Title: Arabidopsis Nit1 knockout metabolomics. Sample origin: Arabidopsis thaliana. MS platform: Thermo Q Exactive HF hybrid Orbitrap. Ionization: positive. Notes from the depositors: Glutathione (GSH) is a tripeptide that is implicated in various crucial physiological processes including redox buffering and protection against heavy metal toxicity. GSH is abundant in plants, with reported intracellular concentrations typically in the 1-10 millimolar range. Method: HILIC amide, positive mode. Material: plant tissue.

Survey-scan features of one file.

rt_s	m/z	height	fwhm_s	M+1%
332	87.8487	2.9e6	2	-
332	88.3034	2.9e6	3	-
332	352.1971	2.3e6	3	-
332	310.1322	1.7e6	3	-
332	734.3403	1.2e6	2	71
333	127.1230	8.4e6	3	11
333	544.2754	4.1e6	2	31
333	84.0809	2.4e6	6	-
333	407.2026	2.4e6	5	-
333	476.2128	1.6e6	2	-
333	275.1967	1.3e6	6	-
333	245.1498	3.9e6	6	-
333	116.1071	1.5e6	5	-
333	87.0744	3.0e6	5	-
333	87.8495	1.8e6	5	-
333	235.1000	1.4e6	3	-
333	233.1321	1.3e6	5	-
334	283.2383	1.4e6	6	-
334	322.1686	5.6e6	4	17
334	534.4158	1.5e6	5	-
335	333.1295	3.6e6	4	-
335	587.2449	2.7e6	2	-
335	461.1444	2.2e6	3	-
335	382.1711	2.0e6	3	-
335	318.2023	1.2e6	3	-
335	301.1584	3.2e6	6	14
336	146.0635	3.2e6	3	-
336	112.0870	5.7e6	6	-
336	88.3040	2.1e6	3	-
337	104.1071	6.8e6	1	-
337	313.0321	2.0e6	3	-
337	320.1343	1.7e6	4	-
337	614.2451	1.6e6	2	29
337	185.1650	1.2e6	4	-
337	396.0585	1.2e6	3	-
337	297.0583	5.4e6	3	11
337	466.2931	4.7e6	2	23
337	374.0763	4.0e6	3	19
337	212.0234	2.7e6	3	-
337	229.1073	2.7e6	4	13
337	310.1864	1.1e6	3	-
338	287.1103	3.4e6	3	10
338	312.1291	3.1e6	4	12
338	379.0429	3.0e6	3	17
338	368.1918	2.3e6	3	17
338	145.0496	1.8e6	4	-
338	303.0843	1.7e6	3	-
338	363.0690	1.7e6	3	-
338	104.1071	6.5e6	6	6
338	156.1133	4.8e6	6	9
338	219.1528	4.1e6	4	-
338	345.1296	4.1e6	4	15
338	118.0863	2.2e6	7	-
338	386.1447	1.6e6	4	-
338	179.0738	1.6e6	3	-
338	161.0632	1.3e6	3	-
338	85.0285	1.2e6	4	-
339	452.1302	3.2e6	4	18
339	129.1023	2.5e6	25	-
339	556.2394	1.7e6	4	29
340	490.2286	3.3e6	5	24
340	268.1039	2.0e6	4	-
340	584.2368	2.0e6	3	-
340	430.1568	1.8e6	3	16
340	187.1555	1.8e6	5	-
340	207.1383	1.1e6	6	11
340	517.2032	8.7e6	3	27
340	224.0910	2.2e6	3	-
340	95.0241	1.4e6	4	-
340	113.0476	3.4e6	3	3
341	568.2506	4.8e6	2	31
341	146.0635	4.7e6	36	-
341	319.1074	2.2e6	2	-
341	120.1020	1.9e6	9	5
341	466.2933	1.6e6	2	-
341	388.1607	1.1e6	3	24
342	132.0478	4.5e6	1	-
342	191.1431	4.0e6	3	13
342	439.1967	3.5e6	3	32
342	250.1287	3.4e6	7	13
342	74.0601	3.2e6	2	-
342	614.2447	3.0e6	3	26
342	237.1123	2.2e6	4	-
342	127.0866	1.8e6	2	-
342	318.1550	1.3e6	3	-
342	133.1013	1.3e6	3	-
342	225.1486	1.2e6	4	17
342	208.0640	5.8e6	3	8
342	474.2338	1.9e6	3	28
342	473.2020	1.6e6	4	24
342	522.1825	1.1e6	3	24
343	276.1266	4.3e6	3	13
343	74.0601	5.4e6	4	-
343	222.0974	1.2e6	4	-
343	232.1197	1.2e6	20	-
344	137.0268	9.4e6	3	-
344	114.0373	4.6e6	2	6
344	147.0765	1.4e6	4	-
344	267.0835	1.2e6	4	-
344	616.0861	7.7e6	2	22
344	163.0401	4.2e6	3	-
344	422.0611	3.4e6	2	16
344	82.0652	2.7e6	3	-
344	294.1008	2.3e6	2	13
344	130.0686	2.0e6	3	-
344	212.0590	1.7e6	2	-
344	192.0656	1.6e6	2	-
344	87.0264	1.6e6	3	-
344	309.0828	1.6e6	3	6
344	81.0216	1.4e6	3	-
344	504.1573	1.4e6	3	29
344	85.5241	1.2e6	3	-
344	178.0357	1.1e6	4	-
345	209.1539	1.6e6	6	-
346	272.1131	4.1e6	4	17
346	422.1660	2.9e6	3	22
346	113.0710	5.8e6	3	6
346	155.1180	3.9e6	3	9
346	852.5596	2.1e6	5	-
346	302.1237	1.6e6	11	20
346	835.5333	1.3e6	2	-
347	100.0758	7.7e6	5	-
347	119.0163	4.8e6	7	4
347	104.1071	4.2e6	4	-
347	170.1176	1.4e6	32	-
347	243.0994	4.3e6	3	8
348	235.1191	2.9e6	3	11
348	366.1761	1.8e6	3	19
348	463.1240	1.4e6	3	30
348	116.1071	1.3e6	4	-
348	492.2080	1.3e6	3	-
348	144.9822	1.3e6	27	-
348	343.0888	1.4e6	4	-
348	388.1606	7.2e6	3	16
348	631.2768	4.1e6	4	38
348	355.1180	3.0e6	3	23
348	91.0543	1.6e6	2	-
348	133.0800	1.5e6	4	-
348	399.1192	1.3e6	3	20
348	112.0758	1.2e6	19	-
348	207.1380	1.1e6	5	-
349	358.1498	9.3e6	6	16
349	573.4883	4.9e6	5	42
349	575.5040	4.8e6	5	41
349	205.1227	2.2e6	3	14
349	850.5448	1.8e6	5	50
349	263.1791	1.3e6	4	-
349	833.5180	1.2e6	4	40
349	471.1854	1.1e6	2	25
349	100.0758	7.6e6	3	-
349	490.2287	3.7e6	3	28
350	305.1499	2.1e6	3	19
350	298.1499	1.7e6	9	-
350	130.0500	4.4e6	21	-
350	265.1185	3.3e6	3	-
350	305.0870	3.3e6	5	15
350	339.0714	3.2e6	4	-
350	228.0979	3.0e6	4	12
350	143.0340	1.8e6	5	-
350	152.0741	1.4e6	4	-
350	226.1078	1.3e6	4	-
351	161.0922	8.4e6	3	7
351	338.1238	5.6e6	3	20
351	500.1766	3.8e6	3	-
351	144.0656	3.0e6	3	-
351	119.0492	2.4e6	4	13
351	468.1504	1.7e6	2	-
351	471.1985	1.5e6	5	21
351	381.2024	1.5e6	3	18
351	384.1656	3.5e6	5	21
351	220.1367	2.9e6	4	9
351	409.1110	2.5e6	3	17
351	422.2026	2.4e6	3	18
351	180.0868	2.2e6	3	-
351	202.1261	1.9e6	4	-
351	277.1284	1.7e6	6	9
351	386.1449	1.4e6	18	-
351	425.0846	1.2e6	3	-
351	116.0707	1.2e6	24	-
351	385.1246	1.2e6	10	22
352	112.0508	6.5e6	2	-
352	126.0663	7.1e6	2	4
352	119.0493	2.9e6	4	-
352	382.1898	2.9e6	4	-
352	501.1875	1.3e6	2	-
353	175.0391	9.0e6	10	-
353	134.0635	7.0e6	3	5
353	147.0442	4.9e6	10	11
353	633.2924	3.6e6	3	36
353	91.0543	2.7e6	9	-
353	340.0793	2.4e6	9	-
353	204.0692	2.3e6	2	-
353	175.1483	2.3e6	4	16
353	296.1167	1.4e6	4	-
353	364.0725	1.1e6	9	22
353	88.0759	8.8e6	2	-
353	100.0758	7.6e6	6	-
353	172.0969	7.0e6	4	10
354	703.1489	2.5e6	9	33
354	314.0918	1.1e6	3	-
354	433.1132	7.5e6	4	25
354	165.0945	3.9e6	4	13
354	374.1448	2.5e6	3	16
354	287.0552	2.5e6	4	14
354	102.0915	1.3e6	5	-
355	552.2081	5.0e6	3	34
355	327.1474	1.6e6	4	15
355	66.1279	1.3e6	4	-
356	236.1129	1.2e6	4	-
356	424.1816	1.1e6	5	24
356	363.0690	7.8e6	9	-
356	181.0859	1.8e6	4	-
356	305.1499	1.8e6	3	16
356	148.0606	1.8e6	12	-
356	371.1452	1.2e6	3	11
357	226.0792	5.8e6	2	-
357	219.1162	1.7e6	2	-
357	245.1862	1.6e6	3	-
357	541.3591	1.4e6	3	39
357	383.1276	3.5e6	2	16
357	236.1317	1.8e6	2	-
357	378.1761	1.3e6	5	-
358	354.1761	9.2e6	2	14
358	381.1119	3.0e6	3	23
358	500.1553	2.8e6	2	31
358	175.1483	2.6e6	2	-
358	366.1011	2.2e6	2	-
358	344.1026	1.7e6	3	10
358	365.0930	1.6e6	2	-
358	381.2023	1.4e6	2	28
358	147.0475	5.3e6	5	-
358	496.1059	4.1e6	3	17
358	221.0844	3.7e6	3	13
358	478.2130	2.3e6	2	29
358	558.1909	1.9e6	2	32
358	222.0798	1.6e6	15	-
358	99.7784	1.4e6	3	-
358	380.1040	1.3e6	4	-
358	219.0590	1.3e6	4	-
359	150.0775	4.8e6	1	-
359	479.0793	3.5e6	3	23
359	165.0581	5.4e6	5	7
359	448.2025	2.2e6	2	29
360	418.1916	2.2e6	2	36
360	117.0574	1.1e6	3	-
361	485.1658	6.9e6	5	22
361	483.1218	3.9e6	3	25
361	449.0686	3.8e6	3	25
361	355.1869	2.2e6	3	14
361	189.0482	2.0e6	3	-
361	470.1450	1.9e6	3	29
361	174.0373	1.8e6	3	-
361	351.1014	1.8e6	3	-
361	498.1697	1.3e6	3	29
361	304.0422	1.1e6	2	-
361	92.2759	1.1e6	3	-
361	141.0932	6.0e6	1	-
361	90.0915	3.8e6	3	-
362	377.1459	5.9e6	3	18
362	498.0929	2.3e6	3	20
362	418.1359	1.1e6	2	24
362	328.0885	3.0e6	2	-
362	104.1071	2.2e6	12	-
362	635.2716	2.2e6	3	41
362	388.1241	1.6e6	4	17
362	130.0500	4.2e6	7	-
362	90.0915	3.8e6	2	-
362	352.1605	1.4e6	3	-
362	471.2703	1.1e6	3	-
363	279.1342	8.2e6	5	16
363	502.1923	6.4e6	3	24
363	156.1133	4.3e6	10	8
363	141.0869	2.0e6	5	-
363	387.1396	1.2e6	3	-
363	530.2247	1.2e6	3	30
364	243.1454	2.1e6	3	9
364	190.0500	9.1e6	2	10
364	523.1217	4.5e6	2	25
364	507.1478	4.1e6	2	25
364	367.1689	2.8e6	4	25
364	529.2033	1.2e6	2	-
364	238.1076	1.1e6	4	-
365	325.1033	9.5e6	2	16
365	379.0429	4.0e6	5	19
365	148.0605	2.3e6	8	-
365	363.0690	1.4e6	5	13
365	132.1020	1.1e6	4	-
365	116.0819	9.7e6	1	8
365	360.1656	2.8e6	4	18
365	355.1868	2.3e6	3	25
365	595.1662	1.9e6	3	28
365	160.1333	1.9e6	3	-
365	348.2748	1.6e6	4	22
366	88.0758	9.8e6	8	-
366	516.1802	1.5e6	4	31
366	335.1239	1.2e6	4	21
366	100.0758	8.8e6	17	-
366	418.1360	2.9e6	3	21
366	568.2605	1.6e6	3	22
367	356.1342	2.0e6	3	15
367	563.1697	1.2e6	3	33
367	262.1189	1.1e6	3	-
367	581.1804	1.1e6	3	22
367	170.0925	2.5e6	4	9
367	334.1498	1.2e6	2	16
367	342.1354	1.1e6	3	-
367	118.0652	1.8e6	5	-
367	333.1559	1.2e6	3	16
368	490.2284	1.2e6	3	23
368	118.0975	2.7e6	4	-
368	416.1673	1.1e6	3	23
369	76.0758	8.7e6	1	-
369	502.1712	6.5e6	5	29
369	472.1606	6.2e6	5	28
369	561.2195	6.1e6	3	27
369	540.1271	2.6e6	4	28
369	566.2449	1.6e6	2	29
369	524.1532	1.3e6	4	21
369	328.1367	1.3e6	3	-
369	153.0408	1.2e6	2	-
369	462.1399	1.1e6	3	28
370	120.1020	2.5e6	3	-
370	118.0863	1.6e6	18	6
371	130.0500	3.9e6	8	-
371	270.1550	1.7e6	2	-
371	378.1397	1.5e6	2	-
371	157.0972	1.2e6	3	-
371	241.1217	9.6e6	2	8
371	429.0764	4.2e6	2	-
371	413.1025	2.9e6	2	-
371	256.1391	2.3e6	4	-
371	608.1592	2.2e6	2	-
371	218.0456	1.6e6	2	-
371	239.1126	1.3e6	3	-
372	422.1623	1.9e6	4	-
372	159.1241	1.1e6	3	-
373	390.9745	2.3e6	8	-
373	196.8187	3.4e6	4	-
373	393.2506	2.4e6	3	-
373	389.0062	2.1e6	8	-
374	195.3090	6.3e6	3	-
374	192.7523	4.7e6	6	-
374	199.4617	4.7e6	7	-
374	87.0682	4.4e6	3	-
374	178.1263	2.7e6	3	-
374	86.0602	1.8e6	3	-
375	152.0376	5.4e6	5	-
375	114.0915	5.1e6	8	-
375	395.1117	4.5e6	4	-
375	215.0866	3.7e6	7	-
375	65.1291	3.3e6	5	-
375	98.0288	3.2e6	6	-
375	67.2054	2.8e6	5	-
375	98.0307	2.6e6	6	-
375	98.2770	2.5e6	6	-
375	98.2789	2.2e6	5	-
375	65.1302	1.8e6	6	-
375	781.2331	2.3e6	3	-
375	304.2113	1.9e6	5	-
375	381.8349	2.3e6	2	-
376	199.0715	2.4e6	6	-
377	196.0118	5.9e6	8	-
377	283.1324	2.2e6	4	-
377	195.3121	4.2e6	5	-
378	196.8225	3.6e6	3	-
378	381.8450	1.2e6	4	-
378	192.7549	3.1e6	4	-
378	199.4588	2.9e6	4	-
378	196.0224	1.4e6	3	-
379	196.1166	3.0e6	4	-
379	88.0758	8.4e6	6	-
380	487.1925	5.5e6	2	21
380	151.0788	3.7e6	4	-
380	313.1318	2.9e6	4	-
380	145.0496	1.2e6	4	-
380	507.1647	1.1e6	3	-
381	100.0758	9.2e6	5	-
381	256.1392	8.3e6	4	10
381	239.1126	4.7e6	4	16
381	326.1271	1.6e6	4	-
381	150.0551	4.2e6	3	-
381	215.1505	2.2e6	4	-
381	205.1006	2.1e6	3	-
381	168.0657	2.1e6	4	-
381	340.1606	1.2e6	2	-
381	86.0602	1.1e6	5	-
381	85.0285	1.1e6	3	-
381	814.3331	7.4e6	4	42
381	207.1380	3.6e6	2	-
381	473.2023	2.7e6	2	-
381	408.1156	1.2e6	2	-
381	490.2289	1.2e6	2	-
381	207.0650	1.1e6	5	-
382	146.0635	3.4e6	6	-
382	231.1337	1.5e6	2	-
382	152.0568	2.9e6	3	-
382	347.1137	2.3e6	3	-
382	141.0005	1.6e6	6	-
382	199.1885	1.1e6	31	-
383	158.0271	4.3e6	11	4
